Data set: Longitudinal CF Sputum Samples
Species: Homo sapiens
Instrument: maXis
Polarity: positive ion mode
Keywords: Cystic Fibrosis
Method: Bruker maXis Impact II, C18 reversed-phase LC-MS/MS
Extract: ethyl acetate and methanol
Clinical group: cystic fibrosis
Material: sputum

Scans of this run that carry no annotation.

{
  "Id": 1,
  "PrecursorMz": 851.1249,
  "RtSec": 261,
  "masses": [187.1427, 215.1394, 229.1597, 245.1974, 441.3076, 460.2196, 471.2737, 611.6505, 647.9107, 651.1821, 655.8079, 693.2711, 695.2784, 701.3055, 742.4699, 747.0717, 758.3145, 758.9147, 759.1899, 816.2347, 817.4338, 831.2931, 842.9741, 846.0848, 848.4543, 848.6243, 848.9672, 849.4507, 849.4952, 851.1194],
  "heights": [42, 87, 10, 16, 12, 11, 35, 10, 10, 12, 10, 10, 11, 12, 10, 11, 13, 10, 10, 10, 14, 10, 11, 12, 12, 13, 11, 22, 14, 100]
}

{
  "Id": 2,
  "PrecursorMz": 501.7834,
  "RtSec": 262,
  "masses": [86.0945, 120.0811, 129.0986, 136.0743, 159.0917, 159.1122, 185.1663, 187.0845, 197.1604, 200.1462, 203.1380, 215.1427, 223.1058, 227.0965, 269.1748, 272.1715, 287.1680, 297.1562, 300.1732, 315.1731, 328.1654, 329.1850, 340.1697, 341.2489, 370.1696, 373.1855, 374.1901, 389.0566, 392.2192, 398.2110, 400.2482, 456.2416, 474.2686, 482.2679, 483.2400, 486.2735],
  "heights": [18, 24, 11, 27, 100, 66, 11, 11, 15, 10, 41, 19, 16, 10, 11, 25, 19, 29, 18, 27, 12, 10, 10, 14, 14, 59, 18, 12, 11, 11, 28, 12, 12, 11, 19, 28]
}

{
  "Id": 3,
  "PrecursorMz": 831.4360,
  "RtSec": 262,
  "masses": [215.1403, 217.1275, 229.1606, 230.1542, 316.1506, 459.2921, 488.2292, 501.1782, 573.3147, 584.2949, 597.3078, 600.3139, 601.3231, 614.3466, 614.8308, 615.3400, 615.8328, 630.8667, 656.8582, 660.3619, 665.3593, 665.8689, 666.3616, 666.4907, 686.3430, 702.3742, 704.2697, 722.2725, 762.4215, 826.3994, 827.1097, 827.6007, 827.8929, 829.4686, 829.6718, 831.4376],
  "heights": [17, 12, 16, 13, 14, 18, 11, 10, 10, 15, 11, 40, 12, 22, 16, 14, 14, 12, 10, 11, 26, 20, 10, 10, 10, 10, 10, 10, 10, 13, 11, 14, 11, 32, 12, 100]
}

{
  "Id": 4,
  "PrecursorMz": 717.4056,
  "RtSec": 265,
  "masses": [84.0818, 102.0527, 120.0774, 173.0752, 175.1126, 201.1174, 229.1552, 245.1296, 263.1376, 318.1872, 355.1938, 356.2152, 358.2132, 359.2158, 360.2179, 361.2139, 369.1429, 442.2932, 443.2971, 471.2994, 472.2534, 474.3061, 543.3335, 571.3363, 578.2520, 596.6729, 600.3294, 611.2523, 614.4383, 679.9107, 692.4677, 702.0999, 710.3952, 713.1652, 715.2054, 715.4217],
  "heights": [25, 35, 48, 22, 23, 29, 35, 31, 31, 31, 26, 48, 100, 27, 42, 32, 23, 23, 22, 50, 23, 23, 25, 38, 26, 24, 90, 22, 24, 22, 22, 22, 22, 24, 35, 23]
}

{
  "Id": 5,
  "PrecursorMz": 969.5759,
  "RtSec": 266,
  "masses": [86.0928, 104.0745, 136.0759, 198.1347, 199.1077, 310.2124, 324.2296, 340.2375, 365.2213, 428.2629, 458.2681, 501.1795, 547.2849, 548.2878, 560.2261, 572.2173, 614.3625, 643.2551, 670.3007, 738.4566, 743.4086, 744.4113, 756.3384, 760.8177, 771.4069, 821.5334, 855.3939, 886.1384, 896.4335, 914.3605, 959.6511, 966.4943, 967.4886, 967.5449, 967.6435, 969.5677],
  "heights": [13, 11, 10, 12, 9, 14, 20, 11, 15, 11, 10, 10, 72, 24, 11, 16, 9, 21, 11, 16, 19, 17, 17, 9, 11, 9, 14, 9, 9, 10, 10, 56, 32, 15, 11, 100]
}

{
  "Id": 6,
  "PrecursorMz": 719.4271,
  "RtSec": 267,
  "masses": [199.1794, 201.1222, 229.1590, 246.0902, 263.1372, 333.1609, 341.1611, 351.1982, 359.1806, 360.1796, 360.2204, 427.2387, 434.2643, 440.2826, 444.2794, 458.2444, 459.2560, 471.2914, 472.2538, 474.2553, 487.2475, 489.2804, 491.2428, 543.3388, 544.3279, 554.3020, 571.3221, 572.3355, 575.7526, 594.3334, 600.3314, 623.3587, 713.1818, 716.4337, 717.4204, 719.4311],
  "heights": [23, 20, 25, 65, 28, 16, 15, 16, 50, 15, 19, 29, 16, 31, 18, 60, 16, 21, 100, 19, 16, 25, 17, 18, 18, 26, 76, 30, 16, 17, 16, 18, 25, 18, 57, 61]
}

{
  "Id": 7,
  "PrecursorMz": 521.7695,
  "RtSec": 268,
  "masses": [91.0507, 120.0792, 130.0654, 131.0796, 185.0804, 212.1411, 215.1346, 217.1397, 229.1545, 245.1326, 249.1196, 257.1448, 261.1545, 263.1373, 265.1624, 266.2318, 279.1212, 279.1695, 338.6744, 353.0141, 360.1479, 372.1775, 379.0680, 407.2233, 409.4234, 417.2551, 418.2732, 430.2545, 435.2115, 482.1701, 491.2162, 512.7585, 513.2587, 515.7397, 516.2463, 518.7377],
  "heights": [10, 100, 11, 12, 11, 10, 10, 15, 13, 28, 23, 11, 14, 31, 14, 11, 13, 31, 10, 11, 16, 10, 10, 10, 11, 18, 11, 11, 10, 10, 12, 35, 17, 10, 10, 9]
}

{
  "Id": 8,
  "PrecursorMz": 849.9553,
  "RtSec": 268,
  "masses": [215.1335, 233.1483, 262.1204, 271.1772, 361.1658, 391.1666, 445.7299, 508.2459, 509.2252, 509.2545, 596.3771, 596.8293, 613.8251, 621.3317, 627.3279, 683.8100, 698.4034, 719.4085, 721.1091, 727.8760, 733.4161, 733.8850, 772.9296, 787.6332, 790.9221, 791.4550, 805.4268, 814.1530, 828.8404, 840.4529, 840.9256, 843.8852, 846.1263, 846.5168, 848.1374, 849.9520],
  "heights": [12, 12, 10, 9, 14, 20, 10, 15, 11, 10, 13, 11, 10, 14, 11, 10, 14, 11, 10, 11, 17, 13, 11, 10, 17, 11, 17, 10, 9, 10, 10, 11, 9, 9, 11, 100]
}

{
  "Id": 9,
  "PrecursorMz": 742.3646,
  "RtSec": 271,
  "masses": [136.0720, 227.0957, 229.1511, 233.1457, 280.1397, 318.1861, 328.2203, 331.1840, 341.2232, 387.1955, 429.2478, 435.2055, 458.1987, 470.7514, 482.8884, 485.2929, 508.3002, 511.3593, 575.3001, 584.7807, 610.2892, 628.8210, 643.1582, 648.1168, 664.0225, 677.3315, 685.9084, 687.3847, 695.2521, 701.3465, 703.9335, 722.7430, 723.5461, 734.3658, 738.4736, 740.3649],
  "heights": [64, 75, 90, 89, 62, 84, 74, 75, 81, 76, 67, 67, 67, 64, 63, 66, 66, 75, 85, 74, 72, 73, 63, 100, 63, 72, 70, 94, 62, 66, 80, 72, 91, 77, 68, 84]
}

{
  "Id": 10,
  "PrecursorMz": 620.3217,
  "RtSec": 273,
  "masses": [132.0827, 158.1021, 159.0930, 187.1379, 198.1069, 207.1100, 215.1370, 227.1741, 229.1144, 231.1381, 235.1046, 264.1447, 288.1969, 289.1509, 299.1380, 327.1251, 330.1442, 334.1730, 335.1756, 341.2176, 366.1780, 379.6688, 427.2561, 428.2790, 457.2247, 471.2571, 488.7363, 501.2558, 503.2718, 564.3080, 565.3172, 581.8104, 602.3070, 605.8750, 615.2828, 620.3197],
  "heights": [18, 12, 11, 13, 8, 46, 11, 10, 25, 9, 100, 9, 11, 11, 9, 8, 12, 31, 13, 20, 8, 9, 8, 9, 8, 12, 9, 12, 20, 34, 9, 9, 9, 11, 9, 41]
}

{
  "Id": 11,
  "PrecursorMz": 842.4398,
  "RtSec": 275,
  "masses": [120.0788, 227.1715, 248.1402, 276.1351, 277.1347, 279.1691, 389.2154, 389.2942, 390.2069, 533.2861, 536.2943, 576.2964, 593.3138, 594.3199, 615.3071, 646.8235, 680.3360, 680.4598, 681.3530, 690.3802, 703.3625, 703.8577, 704.3458, 746.4164, 746.9296, 750.8881, 751.3937, 759.9030, 760.4050, 760.9000, 761.9001, 833.4365, 834.4295, 838.3951, 839.4560, 842.4365],
  "heights": [8, 4, 4, 23, 4, 12, 21, 4, 5, 3, 5, 6, 4, 3, 3, 4, 6, 3, 5, 4, 12, 11, 3, 4, 5, 6, 6, 16, 19, 9, 4, 4, 5, 3, 5, 100]
}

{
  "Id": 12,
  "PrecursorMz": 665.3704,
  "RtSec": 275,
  "masses": [173.1281, 174.1264, 201.1252, 201.2291, 202.1256, 215.1367, 229.1197, 246.0917, 249.1564, 260.2033, 296.1748, 318.1895, 331.2318, 402.8936, 409.2642, 428.2862, 429.2901, 457.7493, 464.7096, 508.2707, 530.3389, 542.7617, 566.5925, 580.2934, 584.7975, 588.7217, 588.7999, 589.3107, 590.2924, 591.3468, 592.3535, 604.0700, 651.3707, 658.7887, 662.3426, 662.7183],
  "heights": [100, 12, 68, 8, 10, 12, 11, 10, 10, 16, 9, 13, 12, 9, 10, 20, 13, 25, 8, 13, 9, 9, 9, 9, 11, 8, 21, 16, 9, 45, 23, 10, 9, 9, 10, 9]
}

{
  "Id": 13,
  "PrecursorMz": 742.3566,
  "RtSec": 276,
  "masses": [102.0514, 133.0829, 136.0728, 185.1246, 199.1735, 224.0977, 235.1115, 242.1483, 244.1127, 246.0881, 308.1435, 312.1728, 315.1699, 322.6574, 397.2325, 507.2514, 518.9443, 525.2408, 561.2488, 574.6196, 592.7880, 605.3326, 626.1161, 637.4219, 647.6924, 672.3585, 677.3140, 683.7201, 688.2563, 692.4071, 710.8650, 718.7679, 723.3535, 734.3538, 740.3344, 742.3589],
  "heights": [22, 19, 45, 22, 19, 19, 28, 20, 25, 19, 21, 22, 24, 19, 19, 21, 20, 19, 21, 20, 25, 19, 19, 19, 24, 35, 34, 26, 19, 20, 22, 24, 20, 19, 19, 100]
}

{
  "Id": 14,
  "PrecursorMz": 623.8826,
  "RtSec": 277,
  "masses": [86.0974, 120.1234, 121.0801, 161.1022, 187.0787, 187.1420, 188.1444, 201.1235, 215.1348, 229.1152, 229.1534, 243.1327, 270.1231, 369.2186, 388.1844, 389.2007, 406.6568, 492.9265, 532.9929, 552.7001, 554.8129, 572.8234, 578.8098, 579.6636, 619.7893, 621.2924, 622.0295, 622.2719],
  "heights": [15, 8, 7, 9, 8, 10, 7, 6, 21, 9, 12, 7, 7, 8, 8, 10, 6, 7, 7, 9, 7, 9, 7, 8, 8, 6, 100, 7]
}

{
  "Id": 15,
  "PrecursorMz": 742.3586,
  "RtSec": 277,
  "masses": [81.0698, 120.0791, 256.1696, 288.2229, 316.1522, 333.1340, 337.1183, 342.1676, 438.9046, 444.2407, 448.2242, 492.5642, 500.2622, 521.2938, 541.2916, 553.2620, 557.2978, 562.3156, 582.1151, 596.7045, 620.2983, 632.2147, 632.5159, 661.3508, 671.0705, 677.3480, 677.6823, 678.3405, 679.3781, 714.3655, 717.8520, 731.7496, 734.3439, 738.9761, 739.7984, 740.7925],
  "heights": [72, 100, 62, 60, 92, 83, 62, 62, 72, 58, 67, 64, 76, 63, 97, 87, 60, 60, 69, 77, 69, 77, 66, 76, 71, 56, 60, 69, 73, 73, 60, 84, 72, 81, 78, 76]
}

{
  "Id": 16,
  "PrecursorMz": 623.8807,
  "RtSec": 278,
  "masses": [110.0711, 120.0809, 126.0941, 132.1001, 145.0971, 185.1618, 185.2066, 187.1166, 187.1406, 215.0925, 215.1395, 247.1116, 249.1020, 249.1862, 283.1216, 302.1667, 329.1926, 341.2135, 357.1719, 383.4208, 445.2373, 469.2360, 486.2344, 487.2583, 489.2679, 522.8821, 529.2084, 549.6243, 605.4427, 612.9538, 614.9943, 615.7692, 621.3309, 621.3589, 621.8217, 622.0276],
  "heights": [8, 9, 10, 9, 7, 23, 7, 9, 19, 8, 7, 89, 17, 8, 9, 12, 7, 12, 8, 8, 10, 7, 7, 9, 8, 8, 11, 9, 8, 9, 9, 8, 13, 15, 13, 100]
}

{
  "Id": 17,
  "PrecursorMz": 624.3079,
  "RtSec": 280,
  "masses": [141.0988, 169.1328, 185.1636, 213.1565, 214.1577, 247.1120, 247.1648, 248.1116, 249.0952, 283.1423, 285.1353, 287.1577, 293.1328, 296.1295, 300.1540, 328.1819, 361.2659, 390.7497, 400.1404, 467.2592, 479.2969, 483.6910, 485.2529, 492.3300, 499.6021, 548.8014, 555.8051, 570.3434, 581.2241, 587.3637, 597.8036, 616.3823, 622.0250, 622.1185, 624.3066],
  "heights": [7, 7, 34, 17, 7, 100, 6, 6, 7, 6, 6, 7, 8, 6, 8, 8, 6, 8, 6, 6, 8, 6, 6, 7, 6, 6, 6, 13, 7, 7, 6, 6, 44, 6, 20]
}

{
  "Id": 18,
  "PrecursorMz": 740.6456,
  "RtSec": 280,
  "masses": [104.0534, 159.0730, 161.0904, 229.0780, 246.0897, 263.1357, 315.1138, 329.1505, 333.1180, 383.1572, 417.1620, 417.2443, 435.1691, 437.2238, 449.2079, 452.1949, 462.1837, 503.7750, 561.2484, 564.3087, 573.6021, 579.2597, 651.8423, 668.7955, 677.3307, 677.3968, 677.8145, 702.0005, 707.3831, 722.7360, 726.3517, 734.8607, 737.4189, 738.6130, 739.1395],
  "heights": [59, 32, 55, 54, 100, 34, 46, 32, 80, 31, 61, 94, 39, 33, 40, 43, 50, 34, 54, 96, 41, 47, 30, 33, 56, 57, 32, 31, 35, 29, 33, 85, 39, 30, 39]
}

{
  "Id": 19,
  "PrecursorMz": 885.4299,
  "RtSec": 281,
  "masses": [120.0778, 159.0741, 177.0925, 187.0942, 258.1102, 349.1446, 363.1533, 448.2237, 475.2321, 585.5571, 594.2044, 613.3047, 622.3185, 639.5590, 666.3178, 677.2955, 700.3407, 704.3655, 746.5370, 750.8638, 775.8657, 778.7244, 796.8855, 797.3833, 797.8983, 804.4272, 813.4083, 832.4393, 832.9114, 833.4009, 849.4487, 870.1913, 877.9144, 881.4354, 883.5721, 885.4288],
  "heights": [10, 6, 10, 6, 10, 12, 15, 7, 7, 6, 6, 7, 7, 9, 6, 9, 7, 6, 7, 7, 6, 6, 16, 21, 6, 6, 11, 11, 10, 16, 6, 8, 8, 6, 6, 100]
}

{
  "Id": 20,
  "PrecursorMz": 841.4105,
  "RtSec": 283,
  "masses": [86.0979, 159.0893, 187.0696, 201.0847, 202.0809, 272.1613, 276.1192, 347.1534, 348.1579, 349.1517, 448.2168, 449.2130, 460.2362, 470.2590, 562.2576, 616.3353, 677.2899, 703.8615, 704.3486, 724.3502, 732.8564, 734.3907, 745.3939, 769.4655, 773.3828, 790.4064, 796.8926, 798.4056, 832.4004, 832.8245, 832.8997, 833.3978, 835.2504, 839.4006, 839.4369, 841.4147],
  "heights": [5, 5, 6, 9, 6, 5, 17, 13, 5, 7, 26, 5, 4, 5, 15, 9, 5, 11, 12, 5, 11, 5, 6, 5, 5, 5, 19, 6, 10, 7, 7, 9, 5, 6, 6, 100]
}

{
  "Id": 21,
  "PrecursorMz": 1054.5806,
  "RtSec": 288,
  "masses": [120.0809, 136.0737, 175.0310, 240.0949, 311.9524, 355.2263, 360.2039, 405.2051, 419.2246, 468.3177, 490.3152, 491.3085, 518.2962, 519.2968, 631.3802, 632.3745, 636.3876, 647.3305, 658.3458, 707.3867, 730.8414, 733.4072, 760.4272, 760.5007, 761.4316, 762.4220, 764.5615, 810.4723, 815.4787, 824.5398, 923.4996, 924.4888, 969.0260, 1017.4060, 1036.5735, 1054.5818],
  "heights": [9, 17, 8, 9, 8, 10, 8, 10, 16, 13, 10, 12, 49, 13, 8, 14, 9, 17, 8, 15, 9, 8, 31, 8, 10, 8, 8, 8, 10, 8, 36, 28, 10, 8, 8, 100]
}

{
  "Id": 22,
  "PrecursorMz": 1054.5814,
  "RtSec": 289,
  "masses": [136.0817, 215.1409, 229.1921, 295.1552, 341.2332, 405.2202, 419.2252, 490.3791, 518.2992, 519.3003, 537.2879, 556.8024, 560.3389, 587.3636, 631.3829, 632.3842, 636.3774, 647.3498, 661.3525, 681.3687, 689.3694, 725.9225, 742.5812, 760.4289, 761.4227, 793.6730, 800.1231, 810.4017, 908.4012, 921.9866, 923.4839, 924.4938, 925.5232, 937.4836, 983.7307, 1054.5787],
  "heights": [14, 10, 14, 10, 9, 10, 9, 10, 36, 15, 15, 12, 12, 10, 30, 25, 13, 10, 9, 10, 16, 11, 9, 51, 11, 10, 9, 11, 10, 11, 46, 14, 9, 10, 10, 100]
}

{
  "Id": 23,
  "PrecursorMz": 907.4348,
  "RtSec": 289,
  "masses": [229.1583, 263.1205, 265.1753, 276.1117, 288.1206, 330.1858, 342.0830, 389.2422, 426.2804, 462.1672, 555.2495, 642.0952, 645.3459, 645.5563, 669.8353, 682.3546, 684.8845, 730.1356, 760.3711, 769.3840, 769.8492, 772.4228, 800.6616, 836.4113, 843.3765, 851.1791, 887.3542, 892.4354, 892.7021, 901.7085, 902.4409, 903.3151, 903.9932, 904.8838, 905.4587, 907.4331],
  "heights": [5, 5, 5, 6, 9, 6, 5, 6, 5, 6, 6, 5, 5, 5, 7, 14, 7, 6, 6, 6, 5, 5, 6, 6, 6, 6, 6, 5, 5, 9, 5, 7, 6, 6, 6, 100]
}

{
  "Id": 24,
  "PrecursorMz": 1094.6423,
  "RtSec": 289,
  "masses": [229.1555, 230.1579, 279.1439, 291.9449, 439.3325, 440.2925, 457.2342, 496.3065, 496.3523, 499.2134, 508.3007, 514.0965, 542.9673, 553.3085, 583.7968, 656.3672, 659.3686, 666.4037, 774.4680, 818.4457, 859.4864, 866.5002, 867.2058, 867.5052, 879.0338, 894.6877, 902.8615, 929.8316, 943.9879, 948.3850, 967.3378, 1034.9484, 1036.8199, 1050.8431, 1090.4624, 1094.6504],
  "heights": [6, 13, 6, 6, 8, 8, 5, 10, 5, 5, 5, 5, 6, 5, 9, 14, 6, 7, 5, 5, 6, 12, 7, 6, 5, 5, 5, 5, 5, 5, 7, 5, 5, 6, 5, 100]
}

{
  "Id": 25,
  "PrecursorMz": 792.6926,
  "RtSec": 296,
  "masses": [86.0996, 101.0724, 156.1255, 169.1321, 225.0501, 244.1407, 247.2597, 263.0815, 428.2607, 493.2741, 540.9861, 541.3340, 550.3114, 553.1071, 560.3039, 560.8055, 579.3137, 603.0035, 603.3442, 604.5430, 605.5483, 606.5538, 624.8301, 641.0393, 651.1788, 683.3973, 683.7076, 704.7847, 732.3254, 736.4393, 740.2770, 772.3223, 784.4462, 788.9122, 790.0845, 790.5638],
  "heights": [9, 8, 8, 10, 12, 9, 8, 9, 10, 8, 18, 10, 8, 12, 29, 32, 9, 12, 19, 13, 100, 32, 8, 9, 12, 8, 10, 12, 9, 8, 8, 12, 14, 10, 10, 8]
}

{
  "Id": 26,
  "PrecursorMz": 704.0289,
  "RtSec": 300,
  "masses": [86.0962, 87.0568, 120.0791, 157.0606, 174.0871, 184.0699, 202.0820, 203.0823, 207.1159, 229.1532, 235.1089, 272.1002, 321.1536, 329.1485, 331.1413, 332.1241, 349.1483, 350.1501, 446.2736, 448.2158, 517.3104, 522.3013, 586.8204, 587.3184, 636.6672, 636.9993, 646.3522, 660.3497, 660.8613, 661.3646, 668.3376, 697.6939, 698.0288, 698.3569, 698.6951, 704.0273],
  "heights": [10, 14, 56, 13, 49, 20, 78, 16, 14, 34, 13, 14, 19, 11, 33, 28, 100, 20, 12, 27, 19, 12, 16, 15, 29, 12, 14, 34, 17, 11, 12, 22, 33, 21, 14, 74]
}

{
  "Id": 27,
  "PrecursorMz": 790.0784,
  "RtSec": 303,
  "masses": [182.0832, 187.1120, 217.1314, 221.1245, 230.0797, 341.2954, 343.1595, 375.1120, 415.2277, 415.2894, 463.1937, 466.8079, 484.2336, 506.2907, 550.3542, 603.5321, 604.5391, 605.5501, 606.5549, 607.5558, 647.8571, 663.3534, 678.1042, 701.4285, 732.0239, 751.9056, 766.3154, 771.8979, 781.3885, 786.7357, 786.7668, 787.4143, 790.0815],
  "heights": [12, 9, 11, 14, 8, 7, 8, 8, 9, 9, 8, 8, 9, 8, 8, 39, 22, 100, 42, 15, 10, 13, 9, 9, 8, 8, 8, 7, 9, 8, 8, 8, 13]
}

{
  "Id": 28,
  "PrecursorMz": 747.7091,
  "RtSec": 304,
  "masses": [104.0529, 120.0790, 159.0717, 202.0841, 218.1014, 229.0615, 235.1124, 245.0924, 246.0896, 247.0897, 315.1130, 333.1249, 435.1685, 446.2644, 449.2204, 452.1939, 462.1801, 463.1588, 480.1843, 562.2267, 563.2498, 579.2618, 605.5564, 660.3503, 703.3718, 704.3721, 716.8981, 717.4203, 718.0287, 725.8374, 733.8543, 741.3769, 741.7081, 742.0388, 742.7164, 747.7081],
  "heights": [17, 5, 4, 5, 8, 19, 4, 5, 39, 6, 10, 14, 8, 5, 4, 4, 4, 8, 9, 4, 4, 5, 14, 7, 22, 8, 10, 5, 5, 5, 8, 12, 11, 11, 8, 100]
}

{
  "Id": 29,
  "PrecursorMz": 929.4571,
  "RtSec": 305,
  "masses": [182.0839, 218.1175, 223.1460, 288.2093, 329.1551, 342.1946, 343.1492, 345.1934, 373.1749, 389.2370, 396.1730, 434.1926, 476.2342, 564.3101, 613.2905, 654.5585, 717.7238, 723.3676, 746.3654, 771.5590, 799.3672, 809.2554, 827.9417, 828.4127, 828.9158, 831.4841, 884.7253, 885.9836, 890.4750, 892.2607, 899.4359, 910.2703, 911.4899, 918.3821, 926.4935, 929.4587],
  "heights": [7, 7, 8, 6, 9, 7, 7, 7, 6, 6, 8, 8, 8, 7, 7, 6, 8, 6, 8, 8, 7, 10, 8, 10, 6, 6, 8, 8, 8, 8, 9, 8, 7, 8, 7, 100]
}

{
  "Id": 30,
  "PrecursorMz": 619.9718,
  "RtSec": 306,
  "masses": [157.1530, 158.1388, 173.1273, 182.0739, 201.1162, 213.0860, 213.1655, 214.1177, 256.1284, 269.1448, 346.1738, 373.1912, 390.9656, 414.8597, 418.2478, 420.2317, 428.2243, 436.1984, 444.2394, 471.2763, 488.5873, 509.0330, 537.2134, 561.5685, 564.3148, 565.3329, 573.3017, 574.2630, 589.2609, 601.3649, 617.3177, 618.0077],
  "heights": [34, 41, 54, 33, 34, 30, 31, 34, 35, 34, 29, 42, 35, 32, 38, 32, 37, 32, 36, 33, 60, 29, 38, 55, 100, 41, 38, 31, 40, 41, 31, 29]
}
